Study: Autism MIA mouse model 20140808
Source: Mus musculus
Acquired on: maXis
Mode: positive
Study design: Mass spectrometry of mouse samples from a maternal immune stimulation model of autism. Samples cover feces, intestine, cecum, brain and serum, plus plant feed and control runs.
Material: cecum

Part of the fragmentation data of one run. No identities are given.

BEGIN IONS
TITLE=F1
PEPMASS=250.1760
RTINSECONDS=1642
250.177 100
117.065 29
229.065 29
167.075 28
197.079 26
215.129 26
216.922 26
226.065 26
185.107 25
163.064 25
231.135 25
105.070 24
191.103 24
218.126 24
END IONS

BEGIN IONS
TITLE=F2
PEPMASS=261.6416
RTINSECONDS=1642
233.130 100
242.137 79
215.121 55
178.089 37
231.134 33
93.055 31
255.124 31
143.057 31
134.049 30
199.108 30
250.131 29
163.140 28
159.119 28
205.106 28
END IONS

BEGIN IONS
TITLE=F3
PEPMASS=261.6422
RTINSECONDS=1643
233.129 100
242.131 57
227.098 50
174.104 42
163.013 39
216.049 39
147.087 39
98.987 38
153.036 38
240.104 37
171.069 35
159.016 35
152.061 34
231.101 34
END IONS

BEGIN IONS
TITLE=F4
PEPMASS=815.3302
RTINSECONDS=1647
815.336 100
356.264 16
355.262 12
447.189 11
431.282 11
407.280 10
812.401 10
588.637 10
163.039 9
361.037 9
437.366 9
456.352 9
243.059 9
406.722 9
END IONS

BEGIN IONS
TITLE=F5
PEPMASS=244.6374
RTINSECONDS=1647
224.125 100
233.130 77
242.138 45
243.137 29
215.122 25
237.095 22
143.050 20
206.117 19
223.093 18
212.151 17
175.083 17
219.147 17
194.095 17
141.066 16
END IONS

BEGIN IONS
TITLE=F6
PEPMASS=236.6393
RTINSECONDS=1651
234.945 100
216.140 69
196.114 58
227.113 55
196.080 52
161.127 49
174.990 48
185.050 47
233.100 47
151.094 46
156.044 46
196.973 45
200.941 45
223.118 45
END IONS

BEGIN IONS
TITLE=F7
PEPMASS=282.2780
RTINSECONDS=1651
234.147 100
240.266 92
232.113 62
223.117 60
209.117 50
266.280 47
159.114 46
148.067 44
184.029 42
113.962 39
168.066 38
260.142 38
271.170 38
106.073 37
END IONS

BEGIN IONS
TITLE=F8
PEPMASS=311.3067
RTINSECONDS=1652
311.306 100
279.282 54
180.004 51
277.219 44
291.266 38
292.269 35
271.128 34
257.082 34
185.083 32
289.151 32
264.264 31
269.180 30
279.129 30
129.145 30
END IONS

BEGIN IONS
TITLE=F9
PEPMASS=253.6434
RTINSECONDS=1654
233.133 100
242.132 59
157.057 46
162.065 43
198.955 39
137.059 39
149.063 39
181.058 39
207.119 37
203.915 37
244.776 37
194.100 36
234.119 35
211.156 35
END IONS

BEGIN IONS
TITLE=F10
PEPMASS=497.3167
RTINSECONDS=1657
455.319 100
400.251 81
454.238 81
462.256 80
476.283 76
381.230 75
421.332 74
447.240 71
320.112 69
495.312 67
324.085 66
490.217 66
475.270 65
267.148 64
END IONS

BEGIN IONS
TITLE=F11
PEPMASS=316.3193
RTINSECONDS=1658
316.320 100
256.139 60
246.156 56
314.071 56
298.316 51
302.183 42
268.294 41
286.165 39
206.139 37
277.122 35
269.157 35
209.144 34
297.145 34
265.152 34
END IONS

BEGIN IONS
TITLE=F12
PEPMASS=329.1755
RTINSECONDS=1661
280.159 100
274.148 89
255.089 78
313.849 64
253.140 62
261.124 62
300.099 62
315.189 59
160.096 57
135.110 56
299.190 55
304.670 55
123.080 54
271.168 54
END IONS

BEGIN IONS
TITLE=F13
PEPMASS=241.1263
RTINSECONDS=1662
223.115 100
241.130 97
179.120 67
192.911 67
201.949 64
210.097 60
230.126 60
219.106 59
216.167 57
175.077 56
208.110 55
222.958 54
173.112 53
179.024 53
END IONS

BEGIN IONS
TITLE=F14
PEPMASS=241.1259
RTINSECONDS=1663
173.017 100
231.113 94
239.132 92
212.142 91
211.023 89
137.059 88
154.019 86
232.123 83
223.116 81
130.071 80
158.115 80
218.268 80
212.105 77
213.073 77
END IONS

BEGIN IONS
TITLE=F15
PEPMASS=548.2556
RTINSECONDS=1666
463.246 100
546.194 67
453.303 63
353.246 61
395.246 59
123.048 58
545.343 58
158.110 54
283.136 51
317.098 51
316.192 50
173.159 49
175.145 49
519.283 49
END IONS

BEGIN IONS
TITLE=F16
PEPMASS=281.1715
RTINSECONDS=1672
281.171 100
154.936 37
199.063 30
241.128 26
264.118 26
205.107 26
268.902 26
223.127 25
230.916 24
254.150 23
151.081 23
208.113 22
264.156 22
211.063 21
END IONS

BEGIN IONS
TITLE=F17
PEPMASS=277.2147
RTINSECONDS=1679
180.950 100
234.952 91
145.100 87
172.095 83
252.154 80
201.124 79
258.157 77
243.053 76
216.942 72
171.134 71
155.027 69
157.054 69
230.044 68
239.104 68
END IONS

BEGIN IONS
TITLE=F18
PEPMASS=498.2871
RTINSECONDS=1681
463.275 100
464.283 89
495.309 87
462.303 82
397.237 78
281.199 64
419.696 61
496.323 61
357.225 59
153.043 58
245.134 56
148.115 55
384.107 55
452.744 55
END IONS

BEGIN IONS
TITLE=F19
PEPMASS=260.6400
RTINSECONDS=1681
241.132 100
146.190 88
227.137 80
188.062 77
258.156 77
232.200 75
177.957 67
245.895 66
198.110 65
118.917 64
163.155 62
217.118 61
248.117 61
235.954 60
END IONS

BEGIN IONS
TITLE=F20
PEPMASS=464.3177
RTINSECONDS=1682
105.072 100
446.722 82
462.289 72
198.104 56
455.086 56
287.810 52
327.249 52
423.751 51
435.061 51
113.005 50
341.339 50
351.815 50
369.202 50
462.189 50
END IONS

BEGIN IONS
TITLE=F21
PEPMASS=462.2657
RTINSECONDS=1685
460.286 100
357.118 45
201.127 40
292.153 38
183.072 37
206.106 37
385.299 37
418.103 37
160.126 35
170.991 34
269.209 34
97.058 34
193.170 34
209.152 34
END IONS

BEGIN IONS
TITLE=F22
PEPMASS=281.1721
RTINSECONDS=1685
281.174 100
269.130 77
270.147 60
260.143 56
279.271 43
251.147 42
213.093 41
240.286 41
125.114 40
279.155 40
261.142 37
196.955 36
248.166 36
260.899 36
END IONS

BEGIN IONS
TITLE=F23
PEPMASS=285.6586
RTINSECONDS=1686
269.303 100
147.112 96
135.117 93
243.096 85
192.119 84
245.147 84
250.144 82
266.119 81
205.098 79
109.103 78
234.131 78
186.093 77
149.067 75
274.162 74
END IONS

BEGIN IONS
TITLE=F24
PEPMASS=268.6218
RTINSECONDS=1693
209.120 100
218.128 60
230.136 51
248.143 48
177.081 39
200.119 37
257.116 37
133.059 36
166.071 36
190.090 35
234.760 35
265.116 35
116.037 34
134.951 34
END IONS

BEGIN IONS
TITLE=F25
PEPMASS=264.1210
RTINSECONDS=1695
223.085 100
180.947 92
154.938 82
225.127 70
161.128 69
218.929 67
242.135 67
245.151 60
214.075 59
167.033 58
247.005 57
175.045 56
237.106 56
174.136 54
END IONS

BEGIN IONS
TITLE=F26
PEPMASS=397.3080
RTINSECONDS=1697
395.248 100
379.308 83
354.176 81
381.305 64
227.146 63
239.184 60
191.078 57
380.262 57
357.149 56
326.123 55
347.135 55
261.098 52
133.089 51
345.662 51
END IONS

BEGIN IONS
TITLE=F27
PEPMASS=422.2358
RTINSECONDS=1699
148.119 100
398.168 96
309.272 94
389.852 94
352.075 93
265.962 90
300.234 90
388.855 90
416.653 88
167.067 87
269.153 85
350.112 84
109.104 82
411.192 82
END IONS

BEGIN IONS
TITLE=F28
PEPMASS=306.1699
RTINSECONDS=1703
294.154 100
303.165 100
285.066 87
304.304 81
264.139 69
283.341 67
270.195 65
228.125 64
263.082 63
223.115 62
283.133 62
184.104 61
244.876 60
283.163 60
END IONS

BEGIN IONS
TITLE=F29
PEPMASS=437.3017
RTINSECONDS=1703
105.066 100
411.298 85
434.920 83
418.218 77
187.171 74
406.168 74
417.202 73
434.240 73
435.315 73
201.170 71
224.091 71
395.072 71
434.858 69
216.928 68
END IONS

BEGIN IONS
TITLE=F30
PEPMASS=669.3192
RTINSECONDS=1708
493.278 100
495.282 62
513.237 60
121.096 56
409.117 55
577.286 55
213.122 55
432.177 54
460.300 53
282.998 52
543.143 52
471.314 51
520.306 51
465.751 49
END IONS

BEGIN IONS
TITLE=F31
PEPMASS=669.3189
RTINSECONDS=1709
669.322 100
495.314 54
493.297 43
505.922 41
639.174 41
534.675 40
650.824 38
255.732 37
109.099 36
497.273 35
509.223 35
599.940 34
137.061 34
403.268 34
END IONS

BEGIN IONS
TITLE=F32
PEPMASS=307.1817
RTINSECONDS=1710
305.294 100
297.122 91
264.111 63
178.110 61
112.049 60
179.107 60
267.142 60
295.161 59
201.167 58
237.137 58
297.161 58
185.115 57
257.139 57
258.164 57
END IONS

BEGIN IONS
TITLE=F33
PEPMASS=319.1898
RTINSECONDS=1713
296.174 100
301.184 61
307.701 55
257.169 51
266.165 47
225.142 47
307.193 47
248.160 42
165.088 40
317.186 34
257.126 31
287.148 31
292.024 31
296.092 30
END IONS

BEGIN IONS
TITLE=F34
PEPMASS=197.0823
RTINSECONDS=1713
174.972 100
156.961 92
138.958 89
181.989 68
152.075 63
85.989 62
184.128 61
175.076 60
166.053 59
174.081 58
121.046 56
140.962 56
153.077 56
194.103 56
END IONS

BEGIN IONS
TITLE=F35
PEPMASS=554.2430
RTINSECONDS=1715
554.243 100
552.240 97
497.360 91
511.338 74
287.098 54
531.230 51
471.750 47
533.270 47
222.065 44
358.210 44
478.307 44
516.184 43
427.183 42
451.218 42
END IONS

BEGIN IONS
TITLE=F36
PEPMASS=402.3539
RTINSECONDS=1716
283.261 100
402.356 99
284.262 62
364.109 60
400.222 60
400.260 58
283.317 57
332.945 52
273.164 42
257.152 41
345.122 39
211.075 37
219.171 36
169.116 35
END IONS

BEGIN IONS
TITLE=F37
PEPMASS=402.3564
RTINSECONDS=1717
283.263 100
400.344 35
273.219 28
161.132 27
171.061 25
359.031 24
239.058 24
166.035 23
328.069 23
265.117 22
353.058 22
371.342 22
393.164 22
398.173 22
END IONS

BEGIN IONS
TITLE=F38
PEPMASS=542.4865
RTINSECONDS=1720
542.489 100
200.163 57
182.157 25
201.166 23
540.437 20
335.204 20
498.345 18
540.278 17
539.290 15
503.365 14
522.669 13
507.272 13
107.087 12
213.166 12
END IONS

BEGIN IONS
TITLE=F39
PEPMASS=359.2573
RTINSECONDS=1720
357.277 100
359.257 56
181.127 44
145.102 42
147.121 42
161.092 40
345.166 39
215.184 38
312.111 38
357.209 38
198.020 37
262.066 37
294.176 37
315.987 37
END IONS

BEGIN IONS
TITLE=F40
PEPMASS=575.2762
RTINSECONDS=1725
573.310 100
172.074 95
337.087 75
501.802 64
159.117 58
221.121 58
394.171 55
138.057 54
343.650 53
566.274 52
481.307 51
497.690 51
419.728 50
511.330 50
END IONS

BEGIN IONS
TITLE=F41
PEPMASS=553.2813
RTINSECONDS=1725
511.341 100
531.281 70
493.242 65
157.100 63
529.364 60
187.155 53
357.695 48
512.344 47
133.109 44
167.039 44
401.230 42
466.268 42
258.064 42
226.170 41
END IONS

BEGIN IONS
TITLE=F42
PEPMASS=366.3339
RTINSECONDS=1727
366.337 100
363.334 64
267.808 54
336.868 52
289.153 50
352.184 49
109.103 48
333.170 48
334.169 48
123.043 47
183.115 46
355.102 45
340.131 43
119.085 42
END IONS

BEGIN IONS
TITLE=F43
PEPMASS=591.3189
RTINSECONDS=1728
189.079 100
243.070 41
478.306 41
591.312 41
548.711 38
195.077 34
589.280 28
149.046 27
112.939 25
185.973 24
254.893 24
340.704 24
204.150 23
90.066 22
END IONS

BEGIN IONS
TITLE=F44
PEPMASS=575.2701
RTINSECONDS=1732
575.268 100
142.936 54
573.236 54
495.306 52
175.153 46
312.069 46
551.269 45
145.105 43
171.121 43
554.249 43
305.204 41
327.165 41
278.146 40
379.304 40
END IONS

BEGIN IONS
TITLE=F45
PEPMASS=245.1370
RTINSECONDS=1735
204.112 100
221.142 93
203.140 88
151.003 85
194.138 64
195.106 62
221.923 61
236.122 56
235.105 55
233.107 53
210.991 52
225.134 52
93.074 51
176.982 51
END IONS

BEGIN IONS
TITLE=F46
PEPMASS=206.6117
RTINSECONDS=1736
125.985 100
194.156 52
193.085 51
185.079 47
204.082 45
123.982 42
156.974 41
166.956 39
184.985 39
141.996 35
164.971 34
194.095 33
197.012 31
112.952 24
END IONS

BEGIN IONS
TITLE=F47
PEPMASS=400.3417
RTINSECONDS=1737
400.341 100
383.311 10
315.227 8
322.710 7
358.161 6
355.209 6
349.327 6
358.970 6
261.156 5
144.102 5
308.241 5
338.110 5
341.257 5
313.205 5
END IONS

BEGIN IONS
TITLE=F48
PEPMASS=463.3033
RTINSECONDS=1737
253.197 100
271.208 91
463.301 76
135.120 34
175.146 31
99.088 23
334.227 23
203.126 22
391.255 22
431.269 21
254.202 21
272.208 21
404.146 21
214.168 20
END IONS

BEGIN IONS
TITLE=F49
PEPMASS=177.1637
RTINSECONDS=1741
177.161 100
107.081 49
148.056 49
163.033 47
174.984 45
66.894 43
142.079 42
146.967 42
96.089 41
138.965 40
167.044 40
128.947 39
135.118 39
142.986 39
END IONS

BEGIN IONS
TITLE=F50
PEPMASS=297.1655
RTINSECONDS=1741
265.141 100
242.145 72
149.128 71
234.153 48
295.228 46
183.040 44
225.116 44
129.041 43
136.048 43
198.114 43
223.121 43
199.169 42
194.915 40
145.097 39
END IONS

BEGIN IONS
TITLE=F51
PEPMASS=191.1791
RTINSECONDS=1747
158.080 100
160.079 72
188.108 68
139.085 65
140.065 63
168.025 54
153.085 53
103.058 52
107.042 46
132.990 45
152.906 45
174.063 45
133.103 44
135.081 44
END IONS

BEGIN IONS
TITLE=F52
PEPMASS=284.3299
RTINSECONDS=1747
284.333 100
252.141 29
281.159 20
212.096 19
228.082 19
199.067 18
253.071 18
262.132 18
200.136 18
262.917 18
192.122 18
112.990 17
163.044 17
224.129 17
END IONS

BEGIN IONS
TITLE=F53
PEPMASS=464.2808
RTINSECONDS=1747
147.119 100
427.258 84
289.210 75
456.254 70
224.073 68
148.086 67
254.186 67
169.106 64
424.209 64
268.150 61
444.783 61
235.215 60
413.191 59
86.970 58
END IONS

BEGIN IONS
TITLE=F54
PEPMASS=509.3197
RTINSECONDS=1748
337.279 100
469.335 90
137.061 78
298.286 78
413.268 77
507.330 77
126.877 75
142.033 74
507.690 74
273.112 73
333.247 73
440.068 73
471.316 73
147.110 71
END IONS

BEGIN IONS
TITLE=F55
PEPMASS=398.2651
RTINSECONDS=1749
398.267 100
159.113 70
300.288 67
173.135 57
267.112 50
371.150 49
133.112 48
241.085 47
247.931 47
353.123 45
355.127 44
157.034 43
295.203 43
327.263 43
END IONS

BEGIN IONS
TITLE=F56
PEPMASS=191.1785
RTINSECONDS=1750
191.178 100
176.910 31
136.069 27
167.077 27
169.015 27
180.074 27
119.090 26
145.069 26
107.079 24
140.950 24
132.903 23
149.137 21
174.088 21
185.055 21
END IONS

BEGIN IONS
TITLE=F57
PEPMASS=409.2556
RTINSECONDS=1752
409.261 100
390.783 42
214.917 38
271.104 38
286.034 38
331.212 38
149.072 37
155.007 37
384.176 34
406.384 34
340.718 34
243.933 33
339.211 33
119.098 32
END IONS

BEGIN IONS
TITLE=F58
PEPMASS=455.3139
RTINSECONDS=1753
439.320 100
187.147 94
185.130 84
412.101 82
145.099 77
437.317 74
258.135 73
143.086 72
217.155 72
217.195 72
149.091 71
439.285 71
442.349 67
105.072 66
END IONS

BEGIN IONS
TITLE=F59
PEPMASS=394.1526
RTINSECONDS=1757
373.267 100
299.059 99
392.319 87
360.293 81
392.286 77
263.188 67
309.125 66
121.099 64
158.042 62
181.052 60
177.029 57
235.966 56
125.096 55
161.011 55
END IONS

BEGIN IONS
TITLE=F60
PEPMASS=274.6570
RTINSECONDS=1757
242.117 100
136.938 78
273.151 69
197.101 61
174.210 60
265.914 60
216.134 59
249.163 58
118.934 57
168.066 53
232.127 52
262.134 52
211.140 50
243.146 50
END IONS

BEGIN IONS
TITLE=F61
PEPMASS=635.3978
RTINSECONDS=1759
635.396 100
581.331 43
424.213 41
166.038 37
563.376 36
619.258 36
625.325 36
547.310 35
476.031 34
177.169 34
402.071 34
553.206 34
153.124 33
157.037 33
END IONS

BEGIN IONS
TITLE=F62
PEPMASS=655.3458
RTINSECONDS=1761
479.323 100
480.314 74
653.240 60
655.355 60
653.739 55
573.232 53
454.250 46
430.089 45
653.775 45
250.106 44
525.287 44
614.659 44
631.325 43
592.772 42
END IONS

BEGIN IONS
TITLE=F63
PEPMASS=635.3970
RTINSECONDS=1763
243.069 100
635.401 68
200.053 30
563.367 29
189.075 27
192.047 23
401.110 22
534.068 22
157.031 21
202.028 21
191.180 21
196.076 21
135.921 20
199.023 20
END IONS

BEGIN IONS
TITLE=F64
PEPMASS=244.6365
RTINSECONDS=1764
233.124 100
215.121 90
202.121 52
207.138 49
239.950 49
150.069 48
243.099 47
168.050 45
179.056 45
212.139 45
127.063 44
185.133 44
242.129 43
221.923 42
END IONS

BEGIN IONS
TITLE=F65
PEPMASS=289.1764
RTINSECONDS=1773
287.097 100
206.114 75
167.033 66
249.270 59
226.125 56
259.097 55
161.046 53
160.119 48
203.083 48
251.132 46
131.087 45
267.180 45
269.126 45
132.081 44
END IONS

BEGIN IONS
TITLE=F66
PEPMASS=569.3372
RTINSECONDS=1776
481.242 100
567.346 81
526.315 79
471.317 73
569.333 71
490.294 67
561.759 66
247.132 63
371.139 63
135.120 62
291.922 62
463.814 61
486.762 61
504.732 61
END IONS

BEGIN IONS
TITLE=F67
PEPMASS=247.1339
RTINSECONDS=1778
221.157 100
215.147 74
228.159 65
205.125 60
205.262 53
197.092 52
222.148 52
224.135 51
205.049 50
171.105 49
216.119 48
200.110 47
242.869 47
235.080 46
END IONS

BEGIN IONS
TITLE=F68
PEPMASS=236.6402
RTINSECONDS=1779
234.954 100
216.930 66
114.013 52
187.958 52
173.064 51
196.089 50
223.977 49
199.111 48
224.123 47
227.119 46
177.024 45
197.101 45
214.946 45
153.077 44
END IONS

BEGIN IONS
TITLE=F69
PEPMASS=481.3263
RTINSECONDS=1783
481.325 100
437.271 53
299.254 39
111.119 37
308.297 37
471.237 35
449.259 35
447.265 33
403.187 32
462.154 31
354.119 30
454.751 30
219.170 29
467.260 28
END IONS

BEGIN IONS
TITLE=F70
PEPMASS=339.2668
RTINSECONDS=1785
256.139 100
239.184 53
276.100 52
257.158 50
273.151 50
144.019 50
220.081 50
300.126 50
306.140 50
244.101 48
247.249 47
286.159 46
291.145 46
291.186 46
END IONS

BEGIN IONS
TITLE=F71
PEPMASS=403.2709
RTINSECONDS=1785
270.278 100
147.119 51
344.155 51
105.068 37
372.185 34
370.308 33
374.202 33
123.045 32
178.134 31
254.982 31
351.196 31
355.173 31
395.752 30
313.011 30
END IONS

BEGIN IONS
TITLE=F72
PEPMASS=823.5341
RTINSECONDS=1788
426.265 100
823.544 86
427.263 80
443.283 76
357.285 62
433.234 62
413.243 61
429.264 55
414.256 54
788.546 54
513.307 51
509.458 50
793.765 49
657.325 44
END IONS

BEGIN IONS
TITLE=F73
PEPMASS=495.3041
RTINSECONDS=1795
495.299 100
201.161 58
413.232 52
452.793 52
414.245 44
191.183 40
452.319 37
449.211 34
470.902 33
405.354 32
94.087 32
137.066 32
315.167 32
458.766 32
END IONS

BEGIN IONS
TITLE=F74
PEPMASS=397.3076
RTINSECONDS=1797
185.128 100
397.305 98
283.062 85
395.195 76
135.094 69
129.084 68
297.216 68
365.244 68
357.276 67
379.797 64
375.217 63
122.099 61
237.201 61
375.180 61
END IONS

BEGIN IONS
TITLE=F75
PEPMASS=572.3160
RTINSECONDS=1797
286.067 100
413.231 77
569.325 57
193.981 54
287.064 52
243.027 49
569.286 49
332.662 48
527.229 48
238.253 47
422.658 47
459.674 44
351.144 43
157.104 43
END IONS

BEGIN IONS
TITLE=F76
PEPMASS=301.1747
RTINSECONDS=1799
237.146 100
174.110 84
290.111 77
170.118 76
281.145 76
269.137 75
196.036 74
152.048 72
189.125 71
218.121 71
136.991 70
103.050 68
149.106 68
191.065 68
END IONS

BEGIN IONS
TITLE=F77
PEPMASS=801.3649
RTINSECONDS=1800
203.015 100
361.039 85
799.423 26
362.040 25
415.285 25
357.275 21
575.277 19
343.285 19
682.977 19
656.900 18
327.202 17
646.939 17
375.294 17
757.480 17
END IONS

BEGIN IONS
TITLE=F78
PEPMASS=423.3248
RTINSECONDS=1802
423.330 100
403.268 57
199.147 55
285.240 55
408.248 50
414.703 48
421.247 47
216.915 46
149.157 44
231.143 44
395.241 44
286.259 44
187.143 43
81.085 42
END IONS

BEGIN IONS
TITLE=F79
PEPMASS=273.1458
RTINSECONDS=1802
136.931 100
137.096 71
104.108 59
119.109 52
216.128 51
206.115 47
240.153 45
111.119 44
191.101 44
231.113 44
239.113 44
52.990 43
160.071 42
234.947 42
END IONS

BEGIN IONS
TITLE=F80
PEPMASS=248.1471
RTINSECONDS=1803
229.160 100
121.097 66
199.071 61
234.108 53
221.149 52
165.096 52
243.027 52
237.134 49
242.142 49
211.141 48
168.094 48
105.086 47
212.154 45
212.264 45
END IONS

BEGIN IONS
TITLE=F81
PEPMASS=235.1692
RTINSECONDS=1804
151.074 100
136.046 78
105.074 71
216.128 69
210.085 67
213.096 67
225.123 63
107.054 62
188.151 60
223.067 59
207.058 56
109.101 55
148.066 55
192.097 54
END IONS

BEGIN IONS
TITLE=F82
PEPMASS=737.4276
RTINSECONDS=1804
363.153 100
737.424 50
345.132 46
375.284 40
429.228 40
542.866 40
189.061 38
346.135 38
437.215 37
415.301 37
533.282 34
166.084 34
92.016 32
283.169 32
END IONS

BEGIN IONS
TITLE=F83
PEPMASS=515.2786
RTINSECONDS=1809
453.340 100
413.235 96
431.245 92
513.371 87
515.286 86
495.262 80
449.256 76
477.242 67
513.335 66
477.262 61
198.076 60
184.076 58
395.226 58
161.135 57
END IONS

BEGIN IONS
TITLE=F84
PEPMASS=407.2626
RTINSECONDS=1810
389.223 100
405.258 87
310.280 81
333.145 79
370.274 77
298.070 75
378.337 75
381.283 73
378.148 70
388.229 70
169.029 69
299.153 69
313.208 69
321.166 69
END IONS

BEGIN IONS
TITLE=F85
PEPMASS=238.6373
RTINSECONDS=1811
218.125 100
200.070 76
107.026 66
143.088 65
229.155 65
197.101 61
53.917 59
216.122 59
175.082 58
223.142 58
92.869 57
198.118 57
133.075 56
200.155 56
END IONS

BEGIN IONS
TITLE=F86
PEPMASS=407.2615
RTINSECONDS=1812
343.262 100
396.761 67
381.231 53
150.137 49
173.130 44
393.210 40
404.276 40
400.278 39
376.754 37
396.262 36
405.244 36
107.081 34
140.990 34
357.300 34
END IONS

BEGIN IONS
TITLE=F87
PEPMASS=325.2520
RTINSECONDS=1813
325.253 100
225.166 34
159.112 30
309.681 28
265.157 27
307.170 26
183.040 24
313.145 24
192.121 23
161.096 22
213.160 22
243.173 22
314.134 22
126.057 22
END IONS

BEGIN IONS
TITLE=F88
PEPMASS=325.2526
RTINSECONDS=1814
325.249 100
186.219 61
307.239 52
281.227 48
307.258 44
160.114 38
251.176 38
251.788 38
275.122 36
135.069 36
225.166 36
109.097 35
262.143 35
263.145 35
END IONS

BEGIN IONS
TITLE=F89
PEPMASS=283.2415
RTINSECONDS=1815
199.096 100
246.122 83
175.148 82
244.140 82
260.129 79
209.112 78
179.972 76
248.106 75
234.136 74
241.143 74
280.159 72
256.154 71
155.143 69
281.215 69
END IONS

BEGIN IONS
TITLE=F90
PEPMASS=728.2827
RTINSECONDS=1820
728.286 100
401.269 38
717.896 33
171.118 32
497.317 31
485.311 30
102.989 28
386.287 28
468.274 27
232.963 27
123.076 25
109.030 25
394.131 25
488.325 25
END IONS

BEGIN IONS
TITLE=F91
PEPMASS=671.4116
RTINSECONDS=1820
671.409 100
653.257 30
669.496 29
665.197 26
435.261 25
669.491 25
199.149 23
432.265 22
90.913 22
400.775 21
482.263 21
668.329 21
251.113 21
666.284 20
END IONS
